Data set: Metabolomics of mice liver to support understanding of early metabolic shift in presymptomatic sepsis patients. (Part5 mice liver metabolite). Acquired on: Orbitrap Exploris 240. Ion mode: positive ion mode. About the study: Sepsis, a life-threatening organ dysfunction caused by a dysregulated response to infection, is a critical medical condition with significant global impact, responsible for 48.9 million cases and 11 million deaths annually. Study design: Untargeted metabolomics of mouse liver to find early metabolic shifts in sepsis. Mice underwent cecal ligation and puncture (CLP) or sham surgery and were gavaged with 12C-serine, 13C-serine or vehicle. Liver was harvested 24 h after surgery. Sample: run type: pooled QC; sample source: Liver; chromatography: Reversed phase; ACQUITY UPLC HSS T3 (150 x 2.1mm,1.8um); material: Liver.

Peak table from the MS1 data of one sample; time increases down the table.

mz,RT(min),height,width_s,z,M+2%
399.235,9.02,6.3e5,4,1,-
359.243,9.02,3.0e5,4,-,-
293.209,9.03,1.9e5,4,-,-
309.204,9.03,1.6e5,23,-,-
209.154,9.03,1.5e5,21,-,-
133.086,9.03,1.5e5,13,-,-
450.825,9.03,1.5e5,20,-,-
83.086,9.03,1.4e5,18,-,-
271.227,9.04,1.4e6,5,1,-
285.242,9.04,7.6e5,5,1,-
87.084,9.04,2.4e5,22,-,-
226.951,9.04,1.5e5,12,-,-
183.078,9.04,1.4e5,11,-,-
685.436,9.04,1.4e5,13,-,-
169.122,9.04,1.3e5,11,-,-
399.179,9.05,1.9e5,3,-,-
253.216,9.05,1.8e5,3,-,-
292.284,9.06,7.0e5,4,-,-
275.222,9.06,6.9e5,4,-,-
275.258,9.06,6.3e5,4,-,-
355.215,9.06,3.1e5,3,-,-
415.247,9.06,2.6e5,5,-,-
115.039,9.06,1.6e5,5,-,-
233.190,9.07,1.1e6,3,-,-
392.281,9.07,5.6e5,5,-,-
316.321,9.07,2.8e5,3,-,-
183.174,9.07,2.7e5,4,-,-
87.078,9.07,2.2e5,16,-,-
659.983,9.07,2.1e5,14,-,-
419.315,9.07,2.0e5,80,-,-
719.492,9.08,9.1e5,3,-,-
397.236,9.08,5.2e5,6,-,-
357.245,9.08,4.2e5,5,-,-
375.255,9.08,3.4e5,3,-,-
406.297,9.08,2.6e5,5,-,-
199.180,9.08,2.5e5,36,-,-
71.086,9.08,2.4e5,11,-,-
131.070,9.08,2.3e5,5,-,-
711.977,9.08,2.1e5,7,-,-
100.076,9.08,1.7e5,71,-,-
411.252,9.09,2.4e5,3,-,-
460.780,9.09,1.3e5,16,-,-
288.922,9.09,1.2e5,13,-,-
141.102,9.11,1.8e5,76,-,-
116.071,9.11,1.4e5,16,-,-
298.877,9.11,1.3e5,17,-,-
321.166,9.12,6.5e5,4,-,-
297.082,9.12,4.6e5,4,-,-
710.333,9.12,4.3e5,11,-,-
659.481,9.12,2.4e5,19,-,-
749.504,9.12,1.9e5,5,-,-
130.963,9.12,1.5e5,61,-,-
186.149,9.12,1.3e5,17,-,-
200.201,9.13,1.2e6,4,1,-
503.822,9.13,3.4e5,2,-,-
251.000,9.13,1.7e5,6,-,-
742.718,9.14,5.2e5,14,-,-
363.320,9.14,3.8e5,3,-,-
421.322,9.14,3.7e5,3,-,-
163.112,9.15,1.8e5,7,-,-
790.922,9.15,1.8e5,5,-,-
423.241,9.17,5.7e5,4,-,-
445.224,9.17,2.0e5,3,-,-
616.463,9.17,1.8e5,3,-,-
660.487,9.17,1.5e5,7,-,-
173.078,9.17,1.5e5,20,-,-
231.159,9.17,1.2e5,5,-,-
416.268,9.18,9.5e5,4,-,-
459.179,9.18,8.2e5,3,-,-
247.227,9.18,7.8e5,9,-,-
467.205,9.18,3.2e5,3,-,-
750.453,9.18,2.7e5,6,-,-
789.535,9.18,2.6e5,6,-,-
711.930,9.18,2.5e5,5,-,-
705.582,9.18,2.1e5,11,-,-
836.626,9.18,1.9e5,7,-,-
421.223,9.19,1.0e6,3,-,-
319.284,9.19,8.0e5,3,-,-
783.868,9.19,5.1e5,3,-,-
675.558,9.19,5.0e5,14,-,-
742.770,9.19,4.5e5,5,-,-
255.232,9.19,3.9e5,13,-,-
787.647,9.19,2.3e5,3,-,-
709.436,9.20,1.3e6,7,-,-
291.253,9.20,1.2e6,9,-,-
746.405,9.20,1.0e6,9,-,-
709.135,9.20,8.1e5,9,-,-
834.039,9.20,6.6e5,15,-,-
308.280,9.20,5.6e5,9,-,-
682.290,9.20,5.5e5,9,-,-
747.560,9.20,4.8e5,4,-,-
747.877,9.20,4.5e5,12,-,-
326.378,9.20,3.9e5,3,-,-
705.683,9.20,3.6e5,4,-,-
783.924,9.20,3.3e5,12,-,-
746.984,9.20,3.2e5,9,-,-
387.274,9.20,2.5e5,5,-,-
422.311,9.20,1.9e5,3,-,-
788.261,9.22,6.7e5,10,-,-
746.352,9.22,5.8e5,13,-,-
788.315,9.22,5.8e5,5,-,-
335.279,9.22,5.4e5,7,-,-
789.202,9.22,4.6e5,12,-,-
396.332,9.22,3.9e5,9,-,-
749.347,9.22,3.3e5,7,-,-
709.632,9.22,3.0e5,6,-,-
440.358,9.22,3.0e5,4,-,-
749.294,9.22,2.7e5,5,-,-
484.384,9.22,2.6e5,7,-,-
830.038,9.22,2.4e5,7,-,-
226.951,9.22,1.7e5,9,-,-
787.871,9.23,1.4e6,11,-,-
273.185,9.23,1.3e6,5,-,-
834.510,9.23,7.8e5,9,-,-
675.652,9.23,7.5e5,5,-,-
789.426,9.23,6.4e5,5,-,-
945.309,9.23,5.6e5,4,-,-
834.627,9.23,5.4e5,12,-,-
352.306,9.23,5.3e5,6,-,-
749.557,9.23,3.7e5,5,-,-
710.583,9.23,3.4e5,8,-,-
748.771,9.23,2.6e5,6,-,-
746.245,9.23,2.2e5,9,-,-
834.216,9.24,1.3e6,9,-,-
709.335,9.24,1.3e6,11,-,-
709.185,9.24,9.4e5,10,-,-
834.452,9.24,8.5e5,13,-,-
746.877,9.24,6.0e5,10,-,-
886.601,9.24,5.9e5,6,1,-
675.797,9.24,5.2e5,5,-,-
712.131,9.24,4.2e5,5,1,-
945.243,9.24,4.1e5,14,-,-
833.980,9.24,2.3e5,3,-,-
685.436,9.24,1.8e5,8,-,-
886.479,9.25,1.0e6,4,-,-
886.227,9.25,7.1e5,9,2,-
710.434,9.25,5.9e5,7,-,-
790.977,9.25,5.1e5,8,-,-
784.091,9.25,4.9e5,7,-,-
749.191,9.25,4.5e5,7,-,-
945.642,9.25,4.5e5,8,-,-
789.258,9.25,4.1e5,9,-,-
742.981,9.25,3.2e5,9,-,-
748.038,9.25,2.9e5,5,-,-
709.285,9.26,1.4e6,14,-,-
394.280,9.26,1.3e6,5,1,-
709.386,9.26,1.3e6,5,1,-
834.157,9.26,1.2e6,10,-,-
675.604,9.26,1.0e6,3,-,-
787.815,9.26,9.7e5,11,2,-
709.485,9.26,9.4e5,5,1,-
747.772,9.26,8.9e5,5,-,-
709.535,9.26,7.7e5,7,-,-
787.760,9.26,7.5e5,7,-,-
749.401,9.26,6.2e5,8,-,-
886.166,9.26,6.1e5,8,-,-
834.570,9.26,6.1e5,8,-,-
835.509,9.26,6.0e5,6,-,-
675.510,9.26,5.8e5,10,-,-
945.173,9.26,5.4e5,3,-,-
749.453,9.26,5.2e5,7,-,-
835.627,9.26,4.4e5,14,-,-
748.876,9.26,4.4e5,5,-,-
742.929,9.26,4.4e5,11,-,-
675.748,9.26,4.2e5,9,-,-
945.441,9.26,4.1e5,14,-,-
306.264,9.26,3.5e5,3,-,-
415.209,9.26,3.5e5,5,-,-
829.976,9.26,2.6e5,9,-,-
945.709,9.26,2.6e5,12,-,-
292.248,9.27,1.4e6,4,-,-
886.353,9.27,1.2e6,7,-,-
487.231,9.27,1.2e6,4,-,-
747.719,9.27,1.1e6,5,-,-
834.334,9.27,1.1e6,7,-,-
465.249,9.27,1.1e6,4,-,-
746.721,9.27,9.9e5,13,-,-
363.311,9.27,8.5e5,3,-,-
746.827,9.27,7.9e5,9,-,-
834.097,9.27,7.6e5,11,-,-
886.543,9.27,7.3e5,11,-,-
835.566,9.27,7.2e5,3,-,-
787.703,9.27,6.3e5,7,2,-
95.086,9.27,5.9e5,4,-,-
945.375,9.27,5.3e5,12,-,-
790.810,9.27,5.1e5,9,-,-
790.866,9.27,4.5e5,16,-,-
786.980,9.27,4.2e5,11,-,-
323.200,9.27,4.1e5,3,-,-
109.101,9.27,4.1e5,5,-,-
301.218,9.27,4.0e5,3,-,-
503.205,9.27,3.9e5,3,-,-
318.244,9.27,3.7e5,3,-,-
833.509,9.27,3.7e5,7,-,-
830.214,9.27,3.6e5,9,-,-
747.982,9.27,3.4e5,5,-,-
385.292,9.27,3.4e5,3,-,-
637.468,9.27,2.5e5,22,-,-
748.929,9.27,2.5e5,5,-,-
887.914,9.27,2.5e5,7,-,-
785.311,9.27,2.0e5,7,-,-
118.979,9.27,1.8e5,74,-,-
834.392,9.28,1.2e6,9,1,-
746.774,9.28,8.6e5,12,-,-
789.148,9.28,6.6e5,12,-,-
886.417,9.28,6.4e5,7,-,-
886.290,9.28,5.4e5,20,-,-
789.370,9.28,4.9e5,9,-,-
709.586,9.28,4.7e5,10,-,-
830.156,9.28,4.6e5,9,-,-
790.922,9.28,4.3e5,9,-,-
835.745,9.28,4.1e5,13,-,-
837.446,9.28,3.5e5,11,-,-
310.238,9.28,3.1e5,3,-,-
708.485,9.28,3.0e5,7,-,-
749.241,9.28,2.9e5,9,-,-
833.153,9.28,2.7e5,9,-,-
749.666,9.28,2.5e5,6,-,-
830.095,9.28,2.4e5,5,-,-
268.227,9.29,9.2e5,4,-,-
191.179,9.29,8.5e5,4,-,-
789.314,9.29,6.8e5,6,-,-
655.512,9.29,6.3e5,5,-,-
746.299,9.29,4.8e5,12,-,-
835.450,9.29,4.5e5,11,-,-
945.509,9.29,4.3e5,12,-,-
835.683,9.29,3.9e5,9,-,-
742.877,9.29,3.5e5,17,-,-
793.594,9.29,3.2e5,24,-,-
833.092,9.29,2.9e5,6,-,-
790.754,9.30,3.4e5,11,-,-
711.880,9.30,2.8e5,9,-,-
87.084,9.30,2.6e5,5,-,-
887.852,9.31,3.4e5,7,-,-
745.776,9.31,2.1e5,5,-,-
752.239,9.31,1.7e5,6,-,-
373.306,9.32,7.4e5,3,-,-
887.727,9.32,3.0e5,4,-,-
789.428,9.32,2.4e5,4,-,-
429.319,9.35,6.6e5,4,-,-
531.257,9.35,5.2e5,3,-,-
698.262,9.35,1.8e5,5,-,-
792.591,9.36,5.2e5,59,-,-
387.274,9.37,5.0e5,9,-,-
746.350,9.37,3.4e5,5,-,-
790.975,9.37,2.8e5,5,-,-
542.324,9.38,4.3e5,3,-,-
271.227,9.40,2.2e5,21,-,-
381.272,9.40,2.0e5,11,-,-
253.216,9.40,1.7e5,7,-,-
423.269,9.40,1.4e5,6,-,-
741.458,9.41,2.4e5,6,-,-
742.640,9.41,2.0e5,5,-,-
203.081,9.41,1.6e5,28,-,-
402.338,9.42,8.8e5,11,1,-
405.285,9.42,6.8e5,5,-,-
747.594,9.42,3.2e5,6,-,-
473.345,9.42,3.0e5,3,-,-
71.086,9.42,2.7e5,14,-,-
765.603,9.42,2.5e5,6,-,-
285.279,9.42,1.7e5,7,-,-
196.170,9.42,1.5e5,7,-,-
102.128,9.42,1.4e5,5,-,-
267.268,9.43,8.5e5,11,-,-
416.354,9.43,4.4e5,11,-,-
407.294,9.43,4.1e5,12,-,-
719.445,9.43,3.8e5,5,2,-
271.190,9.43,3.7e5,5,-,-
385.312,9.43,3.2e5,10,-,-
344.226,9.43,3.1e5,12,-,-
615.455,9.43,2.7e5,16,-,-
459.240,9.43,2.7e5,9,-,-
82.179,9.43,1.7e5,5,-,-
282.279,9.43,1.5e5,4,-,-
364.227,9.45,2.1e5,3,-,-
741.961,9.45,2.0e5,5,-,-
308.279,9.45,2.0e5,5,-,-
481.222,9.45,1.5e5,6,-,-
371.327,9.46,1.1e6,5,1,-
518.324,9.46,4.6e5,3,-,-
697.432,9.46,4.6e5,5,2,-
401.342,9.46,2.3e5,12,-,-
421.310,9.47,2.0e5,11,-,-
601.439,9.47,1.8e5,10,-,-
653.406,9.48,9.4e5,6,2,-
675.419,9.48,6.3e5,7,2,-
268.272,9.48,1.7e5,8,-,-
85.101,9.48,1.3e5,6,-,-
592.373,9.49,1.4e6,4,1,-
615.957,9.49,1.9e5,16,-,-
131.961,9.49,1.2e5,8,-,-
631.393,9.50,1.4e6,5,2,-
609.379,9.51,1.4e6,7,2,-
636.399,9.53,1.2e6,4,1,-
258.243,9.53,9.1e5,6,-,-
616.462,9.53,2.6e5,4,-,-
199.180,9.53,2.0e5,27,-,-
361.222,9.53,2.0e5,4,-,-
660.489,9.53,1.7e5,3,-,-
146.081,9.53,1.3e5,12,-,-
107.070,9.54,1.0e6,5,-,-
425.215,9.54,9.7e5,4,1,-
572.437,9.54,2.5e5,3,-,-
269.209,9.54,2.5e5,4,-,-
280.225,9.54,2.4e5,5,-,-
329.160,9.55,8.1e5,4,-,-
528.410,9.55,2.6e5,4,-,-
264.253,9.55,2.6e5,3,-,-
484.384,9.57,2.2e5,3,-,-
850.521,9.57,1.7e5,11,-,-
680.425,9.58,7.9e5,4,1,-
600.468,9.58,5.8e5,5,1,-
494.324,9.58,4.0e5,4,-,-
440.358,9.58,2.3e5,4,-,-
433.776,9.58,2.1e5,9,-,-
408.253,9.58,1.8e5,7,-,-
291.253,9.59,8.7e5,4,-,-
308.280,9.59,3.6e5,4,-,-
396.332,9.59,2.7e5,5,-,-
352.306,9.59,2.5e5,5,-,-
335.279,9.59,2.4e5,4,-,-
297.242,9.59,1.3e5,35,-,-
279.232,9.59,1.2e5,11,-,-
284.331,9.60,6.3e5,6,1,-
936.568,9.60,5.0e5,10,1,-
579.426,9.60,2.0e5,11,2,-
330.337,9.61,6.2e5,4,1,-
724.452,9.61,4.5e5,4,1,-
644.494,9.61,2.1e5,3,-,-
299.258,9.61,1.3e5,7,-,-
455.288,9.62,9.9e5,9,2,-
892.542,9.62,7.5e5,9,1,16
746.508,9.62,1.7e5,5,-,-
280.263,9.62,1.7e5,4,-,-
298.274,9.62,1.6e5,5,-,-
219.174,9.62,1.2e5,5,-,-
433.274,9.63,4.2e5,9,-,-
341.172,9.63,2.5e5,4,-,-
250.178,9.63,2.1e5,12,-,-
241.216,9.63,1.8e5,16,-,-
746.560,9.63,1.3e5,6,-,-
848.516,9.64,1.1e6,9,1,-
593.442,9.64,2.3e5,20,2,-
320.243,9.64,2.0e5,5,-,-
768.478,9.64,1.7e5,3,-,-
804.490,9.65,1.4e6,9,1,16
422.311,9.65,1.1e6,6,1,-
452.280,9.65,1.9e5,9,-,-
298.347,9.65,1.4e5,3,-,-
405.285,9.66,9.4e5,5,1,-
375.290,9.66,3.8e5,4,2,-
387.274,9.66,1.8e5,5,-,-
760.463,9.68,1.4e6,9,1,-
185.117,9.68,9.1e5,5,-,-
231.159,9.68,8.4e5,5,-,-
318.264,9.68,5.1e5,7,-,-
397.304,9.68,3.8e5,4,2,-
227.164,9.68,2.4e5,5,-,-
325.178,9.68,2.3e5,7,-,-
139.112,9.68,1.8e5,7,-,-
716.437,9.69,1.3e6,9,1,13
496.306,9.69,2.6e5,9,1,-
87.077,9.69,2.5e5,9,-,-
199.133,9.69,1.9e5,5,-,-
557.414,9.69,1.4e5,13,-,-
672.411,9.70,1.0e6,9,1,14
332.279,9.70,1.3e5,5,-,-
628.384,9.72,7.6e5,9,1,-
541.336,9.72,1.6e5,9,-,-
584.358,9.74,4.9e5,10,1,-
372.347,9.74,3.7e5,4,-,-
394.329,9.74,2.7e5,3,-,-
177.112,9.74,1.8e5,4,-,-
694.496,9.74,1.4e5,128,-,-
70.073,9.74,1.3e5,4,-,-
444.362,9.75,3.8e5,4,-,-
540.332,9.75,3.8e5,10,-,-
343.296,9.76,2.2e5,11,-,-
449.318,9.76,1.3e5,3,-,-
267.194,9.80,1.8e5,6,-,-
406.120,9.81,1.7e5,5,-,-
227.201,9.82,2.8e5,5,-,-
209.190,9.82,1.6e5,5,-,-
115.039,9.83,1.4e5,35,-,-
535.400,9.83,1.3e5,9,-,-
571.931,9.84,1.6e5,20,-,-
299.222,9.85,1.2e5,3,-,-
214.217,9.86,2.5e5,3,-,-
383.141,9.86,1.9e5,4,-,-
301.238,9.88,1.7e5,4,-,-
189.112,9.88,1.2e5,9,-,-
494.324,9.89,1.3e5,3,-,-
343.332,9.91,6.9e5,4,1,-
289.237,9.92,1.9e5,5,-,-
311.220,9.92,1.3e5,4,-,-
285.242,9.95,3.1e5,9,-,-
571.429,9.95,2.4e5,18,-,-
356.352,9.95,1.6e5,3,-,-
507.793,9.95,1.5e5,8,-,-
412.378,9.95,1.5e5,3,-,-
